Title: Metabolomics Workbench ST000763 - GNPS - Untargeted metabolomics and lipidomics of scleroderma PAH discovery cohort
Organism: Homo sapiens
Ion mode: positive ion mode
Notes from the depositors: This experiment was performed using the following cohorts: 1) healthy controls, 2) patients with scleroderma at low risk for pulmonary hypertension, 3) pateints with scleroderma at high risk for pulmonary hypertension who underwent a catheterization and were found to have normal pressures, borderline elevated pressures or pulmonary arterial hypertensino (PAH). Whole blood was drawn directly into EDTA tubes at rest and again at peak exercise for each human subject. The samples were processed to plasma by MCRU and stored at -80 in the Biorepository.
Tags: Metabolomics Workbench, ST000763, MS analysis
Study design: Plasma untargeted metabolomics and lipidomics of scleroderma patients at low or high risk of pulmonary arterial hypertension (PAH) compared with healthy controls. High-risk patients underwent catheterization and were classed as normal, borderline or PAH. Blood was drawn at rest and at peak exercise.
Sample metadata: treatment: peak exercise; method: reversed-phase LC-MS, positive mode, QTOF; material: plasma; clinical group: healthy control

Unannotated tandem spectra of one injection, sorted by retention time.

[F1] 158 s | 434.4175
88.1132:999 434.4225:994 417.2266:77 417.2085:64 417.3345:51 416.3050:51 100.1129:50 119.0902:41 416.3640:39 399.3225:38

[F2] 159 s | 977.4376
659.2831:999 977.4437:328 660.2983:103 587.4379:73 341.2280:55 447.3469:21

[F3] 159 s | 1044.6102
637.3041:999 654.3289:425 1044.6083:205 581.2427:87 391.2846:57

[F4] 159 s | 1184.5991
531.2740:999 1184.5996:496 637.3060:183 548.3008:72 654.3310:64 397.1992:51 119.0855:28 411.1802:26 581.2410:24

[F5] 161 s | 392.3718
149.0233:999 150.0266:510 167.0340:127 392.3732:98 280.1624:73 168.0372:64 279.1596:37 71.0874:36 113.1330:23 57.0731:22

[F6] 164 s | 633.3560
616.1759:999 571.1756:207 102.1286:156 498.1497:152 615.1689:79 103.0877:70 555.1487:63 557.1664:49 556.1539:45 560.1490:42

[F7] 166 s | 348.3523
331.0083:999 113.0609:531 98.9815:421 265.1451:402 313.2444:364 86.0948:286 210.1913:268 176.9840:246 331.1838:224 331.2787:224

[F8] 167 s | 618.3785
618.3748:999 88.1128:377 559.1699:67 531.2725:52 88.0750:15 382.1772:15 337.2343:14 339.2540:13 338.2390:13 560.3815:12

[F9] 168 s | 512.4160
512.4097:999 327.1989:269 495.3836:118 133.0839:97 435.3751:56 177.1067:48 495.4128:30 125.1347:26 494.4029:25 449.2362:24

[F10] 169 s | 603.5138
603.5120:999 323.2750:239 543.3687:47 305.2646:19 213.1589:19 585.4896:14 586.4889:14 562.2540:14 543.3915:13 585.4667:11

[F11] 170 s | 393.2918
393.2942:999 149.0240:804 150.0259:722 151.0281:492 281.1673:83 168.0383:83 167.0338:74 72.0950:57 169.0389:56 57.0729:49

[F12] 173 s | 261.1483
98.9747:999 160.0020:336 99.9765:269 158.9961:235 160.0375:208 201.0914:186 141.0054:117 159.0308:110 102.1262:89 88.1130:82

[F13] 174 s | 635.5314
355.2177:999 337.2112:225 553.2527:200 618.1877:164 103.0932:101 59.0636:87 617.4387:70 617.4668:70 573.1845:68 245.1185:59

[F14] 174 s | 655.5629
638.3112:999 655.5600:763 582.2466:297 59.0625:73 444.3464:68 526.1823:65 581.2303:57 620.2950:46 637.3126:36 619.4166:31

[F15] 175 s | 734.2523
616.1746:999 638.1556:257 674.2195:220 594.1627:50 734.2621:46 521.1407:31 617.1760:27 614.1991:21

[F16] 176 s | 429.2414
429.2399:999 88.1124:128 324.9946:39 102.1263:29

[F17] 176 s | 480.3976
480.3961:999 88.1132:468 89.1170:218 445.3805:88 463.3909:56 439.1435:42 417.3878:41 463.3579:34 427.3544:33 85.0307:29

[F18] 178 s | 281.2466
239.1428:999 265.0139:588 245.2282:565 84.0813:470 98.9775:454 222.1217:453 160.9989:386 159.0368:383 198.0880:374 100.9769:344

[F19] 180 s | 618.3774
618.3809:999 88.1135:436 559.1677:146 573.3125:63 531.2785:40 500.1474:34 161.1342:33 557.1290:19 119.0860:18 338.2360:16

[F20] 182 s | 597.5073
219.1735:999 562.4885:965 579.5006:610 561.4890:460 281.2454:305 580.4990:291 544.4825:228 317.2712:169 319.2200:155 526.4770:100

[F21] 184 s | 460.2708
460.2676:999 415.2154:517 119.0844:327 135.0818:114 415.1917:89 443.3256:69 425.3047:67 133.0665:50 377.2380:42 281.1410:36

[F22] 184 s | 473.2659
413.2679:999 473.2686:452 59.0628:86 414.2721:63 305.2009:39 219.1811:33

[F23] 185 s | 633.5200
616.1789:999 59.0638:185 353.1979:146 498.1426:121 557.1753:111 571.1697:101 339.2462:82 353.2130:57 631.4922:54 615.4258:45

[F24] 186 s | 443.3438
323.2257:999 309.2084:227 383.2478:209 443.3374:93 341.2351:31 322.2138:24

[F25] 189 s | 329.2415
329.2426:999 312.2970:110 62.0624:77 98.9858:64 311.3134:51 174.9911:28 252.9954:25 63.0666:16 176.9887:13 250.9977:12

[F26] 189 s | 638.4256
638.4256:999 59.0634:149 621.3135:105 582.2401:46 593.3493:24 526.1848:20 593.3736:18 603.3702:17 580.3847:16 475.3056:11

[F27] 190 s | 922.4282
922.4296:999 638.1578:830 594.1701:113 521.1378:52 656.1700:48

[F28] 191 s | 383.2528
323.2242:999 383.2537:249 324.2259:37 341.2386:21 325.2812:21

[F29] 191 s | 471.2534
413.2636:999 471.2552:919 328.2943:598 454.3028:221 436.2892:204 327.2912:109 329.2383:34

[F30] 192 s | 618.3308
618.3280:999 559.1721:80 500.1539:19 616.3569:14 88.1150:11 545.1613:9 558.1723:8 337.2371:8 561.0766:6

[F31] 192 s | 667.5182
667.5147:999 607.4915:424 323.2256:353 309.2135:115 88.1120:65 309.1996:52 383.2529:52 431.3842:49 607.4083:27 219.1835:22

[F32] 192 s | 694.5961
350.3028:999 694.5942:206 367.2829:196 579.5328:166

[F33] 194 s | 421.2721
421.2725:999 169.0260:808 113.0001:259 326.0377:32 314.0121:31 294.1819:30 277.2170:29 57.0761:25 143.1548:21 254.2479:21

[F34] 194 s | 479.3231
88.1133:999 479.3224:858 59.0632:237 89.1161:227 443.3866:50 88.0774:26

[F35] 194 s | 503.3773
503.3739:999 323.2264:716 383.2466:183 443.2695:137 443.3450:62 309.2118:50 443.2993:42 415.4038:36 485.3525:21 485.3730:21

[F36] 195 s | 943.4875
616.1763:999 553.2566:277 943.4849:266 617.1797:29 819.4070:23

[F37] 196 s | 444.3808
444.3823:999 324.2349:320 427.2431:278 59.0633:259 315.1788:175 323.2230:129 384.2601:123 324.2200:93 199.0800:88 427.3050:74

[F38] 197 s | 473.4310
413.2648:999 88.1146:135 59.0636:77 414.2698:68 415.2748:37 353.2379:33 301.1426:30 455.3864:25

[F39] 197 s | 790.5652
790.5572:999 772.5474:143 184.0728:116 177.0895:20 591.3289:5

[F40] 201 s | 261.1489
98.9763:999 159.0353:390 99.9787:288 159.9975:200 160.0336:200 139.9990:162 201.0604:135 178.0927:113 88.1123:79 201.0305:75

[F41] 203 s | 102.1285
102.1295:999 60.0477:454 60.0845:279 58.0676:34 74.0995:20

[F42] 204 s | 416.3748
416.3690:999 88.1143:493 381.3723:387 399.2508:316 283.2615:221 399.3538:217 211.2049:192 363.3629:152 399.3229:137 381.3126:112

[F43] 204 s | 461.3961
59.0638:999 416.2136:289 443.3923:268 443.3497:238 119.0907:185 281.1769:142 151.1448:35 120.0836:31

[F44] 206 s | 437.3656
392.2884:999 149.0228:699 150.0255:349 419.3472:332 280.1623:153 167.0336:138 391.2817:124 354.1679:87 262.1451:67 279.1711:62

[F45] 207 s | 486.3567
486.3612:999 88.1150:563 469.3825:54 469.4162:54 355.2551:47 451.3752:26

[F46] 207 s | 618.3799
618.3791:999 88.1132:274 559.1655:143 506.1893:35 558.1507:31 531.2811:24 499.1491:23 500.1475:19 616.4185:11

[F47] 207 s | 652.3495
652.3572:999 88.1127:204 616.1795:155 635.3548:97 616.1529:95 262.1516:62 261.1129:31 59.0621:30 635.2854:24 413.2491:20

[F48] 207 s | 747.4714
747.4732:999 618.3127:916 506.1902:515 674.3751:481 562.2502:469 730.4385:216 456.2264:136 614.1677:132 438.1980:126 177.0878:125

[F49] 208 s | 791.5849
773.5479:999 184.0724:701 185.0741:95 691.4734:35 718.4105:29 755.5488:28

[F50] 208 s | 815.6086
413.2644:999 184.0733:395 425.3273:327 797.5535:130 651.3713:104 797.5162:86 425.1154:84 425.3141:63 185.0806:21

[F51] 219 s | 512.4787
512.4778:999 327.2003:442 88.1131:328 495.3853:108 177.0900:95 89.0604:91 477.4714:87 494.3998:86 495.3662:84 351.2453:81

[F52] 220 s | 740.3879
740.3900:999 414.2731:300 413.2677:277 699.2513:207 88.1132:75 350.3406:42 616.1721:37 617.1693:30 636.1738:25 184.0685:12

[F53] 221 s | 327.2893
98.9843:999 327.2897:966 309.2789:898 174.9920:658 251.0010:644 310.1774:538 152.0587:371 215.0297:297 88.1141:254 228.0918:250

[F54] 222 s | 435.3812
435.3778:999 352.1984:100 88.1134:59 239.1453:56 350.2220:36 418.1413:35 59.0634:29 417.3378:25 417.3818:25 399.3430:21

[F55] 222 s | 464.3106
74.0986:999 447.2829:488 423.3195:378 464.3092:229 447.3785:94 446.3615:86 422.2504:77 181.0291:73 88.1139:73 446.4226:60

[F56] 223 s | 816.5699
816.5701:999 798.5621:132 184.0735:124 676.4666:8 799.3177:6 185.0755:6 716.4896:5 799.5143:5

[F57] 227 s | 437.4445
392.2876:999 149.0232:839 150.0257:310 437.4432:158 280.1656:130 167.0328:123 88.1135:93 391.2829:92 279.1603:82 168.0345:68

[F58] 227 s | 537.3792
385.2929:999 403.3045:898 501.4840:192 129.0544:151 147.0652:87 165.0852:86 450.2542:81 520.4326:65 429.3540:59 282.0476:48

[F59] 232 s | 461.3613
461.3562:999 417.3330:178 443.3562:104 415.3593:44 401.3381:38 416.2287:28 378.2092:26 139.0737:26 123.1158:26 425.3357:25

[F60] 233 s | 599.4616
599.4633:999 406.3758:379 321.2400:158 405.3770:77 546.3806:65 430.3777:45 301.2089:34 319.2264:31 546.4993:30 582.3933:30

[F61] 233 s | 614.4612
614.4553:999 555.1680:313 597.4928:112 177.0921:92 496.1502:87 281.2437:59 579.4929:45 569.3681:44 495.1419:43 596.4360:40

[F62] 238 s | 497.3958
497.3907:999 59.0633:187 415.2704:91 479.4093:47 462.4048:47 441.2114:36 480.4125:33 184.0773:28 413.2518:24 377.1996:21

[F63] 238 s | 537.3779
537.3729:999 385.2978:343 403.3073:225 479.4045:52 477.3228:41 129.0519:41 59.0629:39 225.1089:31 281.0474:30 147.0618:29

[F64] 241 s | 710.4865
710.4799:999 650.1407:218 665.3469:186 625.4124:169 59.0630:88 693.3882:77 693.3610:66 650.3320:64 666.3941:60 531.2448:58

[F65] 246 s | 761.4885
761.4840:999 219.1732:679 744.4539:81 614.1768:73 184.0731:30 179.1065:29 701.3976:27 688.4014:21 616.1783:17 743.5396:14

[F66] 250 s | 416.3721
399.3329:999 88.1139:824 399.2398:671 343.2393:622 399.3124:503 184.0731:251 191.1432:248 371.3235:185 129.0505:163 255.1949:153

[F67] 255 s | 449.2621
282.2790:999 59.0632:681 449.2646:509

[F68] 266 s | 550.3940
165.0905:999 550.3952:893 429.3678:424 490.2606:30 88.1129:29 490.2503:29 205.1184:27 119.0863:22 317.1063:21

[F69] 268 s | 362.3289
362.3300:999 279.2213:26 243.1514:19 344.2611:17 279.1859:16 302.0809:5

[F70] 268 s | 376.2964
376.2984:999 341.3097:96 293.1258:89 374.2714:50 359.3311:37 256.9636:37 88.1121:28 341.2000:24 210.1252:9

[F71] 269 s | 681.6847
344.3491:999 681.6793:349 621.3082:162 621.3895:36 664.4664:22 343.3543:21

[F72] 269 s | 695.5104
695.5037:999 636.4343:201 512.4387:179 580.5272:70 580.5504:23 693.2995:18 490.4628:11 407.2440:9 635.4598:8 59.0631:7

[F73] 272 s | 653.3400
653.3371:999 616.1821:130 595.2840:123 447.1681:103 608.3278:97 361.1005:89 262.9851:76 608.3504:42 593.2808:41 502.3592:38

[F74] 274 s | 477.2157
417.1584:999 335.1772:547 361.0962:387 279.1140:289 223.0506:173 271.2050:171 305.0333:137 215.1418:107 477.2189:63 243.1754:48

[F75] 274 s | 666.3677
666.3665:999 621.3094:986 509.1852:120 565.2467:85 453.1189:29 433.1522:28 335.1802:24

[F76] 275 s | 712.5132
712.5124:999 88.1132:145 694.3649:76 621.2961:31 652.1322:31 643.2908:17 621.3190:15 625.3849:13 184.0724:13 89.1133:11

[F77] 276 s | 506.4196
506.4156:999 88.1129:680 377.0988:152 489.2299:108 116.1456:95 489.3236:87 488.4747:87 418.3631:80 489.2064:65 433.1673:61

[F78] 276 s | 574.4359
557.3421:999 557.4592:954 574.4349:751 501.2798:546 102.1291:146 271.2021:120 557.3139:115 399.3151:97 539.4188:85 361.1931:46

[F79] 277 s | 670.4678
625.3232:999 643.2897:673 670.4754:602 625.4050:415 653.4695:404 624.3182:375 629.3203:328 414.2987:257 588.4379:173 623.3218:158

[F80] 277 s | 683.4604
623.3149:999 622.3105:174 511.1909:130 567.2504:118 510.1886:88 566.2518:56 621.3065:42 624.4364:35 500.4458:31 509.1843:30

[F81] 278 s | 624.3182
624.3185:999 512.1906:181 568.2551:157 511.1890:102 567.2526:53 456.1289:46 455.1284:41 510.1848:26 223.0494:24 337.1841:20

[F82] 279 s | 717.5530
717.5554:999 184.0736:360 97.0772:190 643.3027:45 621.3218:39 622.3115:22 125.0080:13 86.1018:10 124.9976:8

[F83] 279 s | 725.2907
643.2902:999 725.2887:539 684.2401:274 624.3179:71 102.1281:48 683.2229:26 623.3177:23

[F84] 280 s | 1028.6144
621.3082:999 638.3346:355 1028.6107:106 565.2469:90 509.1864:59 391.2810:25

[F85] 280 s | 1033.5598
643.2889:999 1033.5717:985 413.2658:489 621.3073:23

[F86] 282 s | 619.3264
560.1675:999 559.1608:266 337.1494:227 602.4489:221 431.1330:140 559.1911:106 558.1660:106 545.1457:105 509.1803:102 321.1595:101

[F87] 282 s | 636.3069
619.2881:999 621.3051:252 337.1548:157 636.3062:78 565.2212:63 619.1795:45 509.1889:44 119.0829:41 265.0939:41 589.2816:27

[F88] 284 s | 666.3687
621.3089:999 666.3668:940 509.1845:110 565.2468:90 453.1212:29 433.1535:24 335.1773:23

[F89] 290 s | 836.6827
429.3709:999 836.6714:747 165.0907:746 446.3981:139 818.5667:120 819.5010:94 184.0744:78 739.5478:32 763.4288:31 205.1208:24

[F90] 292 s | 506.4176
506.4137:999 88.1133:663 446.3688:224 418.3706:51 428.3557:46 386.3487:28 489.2142:26 417.3690:20 165.0961:20 404.3542:17

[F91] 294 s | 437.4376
392.2878:999 149.0228:794 420.3196:506 437.4388:465 150.0268:364 88.1132:217 167.0340:133 391.2829:107 280.1645:104 279.1606:92

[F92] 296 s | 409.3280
149.0226:999 392.2884:939 150.0262:492 409.3316:303 167.0331:142 280.1604:96 168.0374:76 279.1592:59 179.1038:57 71.0877:55

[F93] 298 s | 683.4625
683.4626:999 623.3212:327 59.0630:58 623.4212:52 623.4429:52 510.1874:47 567.2538:41 511.1884:35 486.3567:31 622.3198:30

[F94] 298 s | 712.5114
712.5035:999 88.1151:95 59.0615:54 485.3643:37 414.2716:35 710.2002:34 89.1221:24 653.4158:21 74.0983:15 119.0808:14

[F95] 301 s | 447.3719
447.3721:999 430.3742:662 165.0911:630 166.0930:406 357.2463:291 429.3873:275 205.1191:182 348.2304:161 149.0233:155 405.3800:134

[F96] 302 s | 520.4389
460.3840:999 520.4396:967 88.1134:793 503.3163:597 428.3599:418 502.3683:273 184.0754:203 414.3710:191 446.3895:158 102.1322:151

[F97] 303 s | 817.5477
817.5406:999 688.3892:572 632.3290:214 576.2697:146 219.1736:110 744.4448:88 163.1109:57 713.4821:54 757.5338:43 526.2852:39

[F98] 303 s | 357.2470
357.2491:999 162.9471:516 348.2407:400 236.2397:179 264.2694:83 340.3205:76 348.2586:75 118.9189:73 222.0235:69 81.0718:55

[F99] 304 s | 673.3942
615.2034:999 184.0742:653 522.3824:502 387.3014:288 388.3020:144 614.1746:121 119.0834:53

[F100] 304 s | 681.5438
681.5503:999 622.4761:285 498.4851:167 621.3101:68 509.1828:22 639.3287:19 565.2407:17 492.4732:17 474.4680:10 468.4746:9
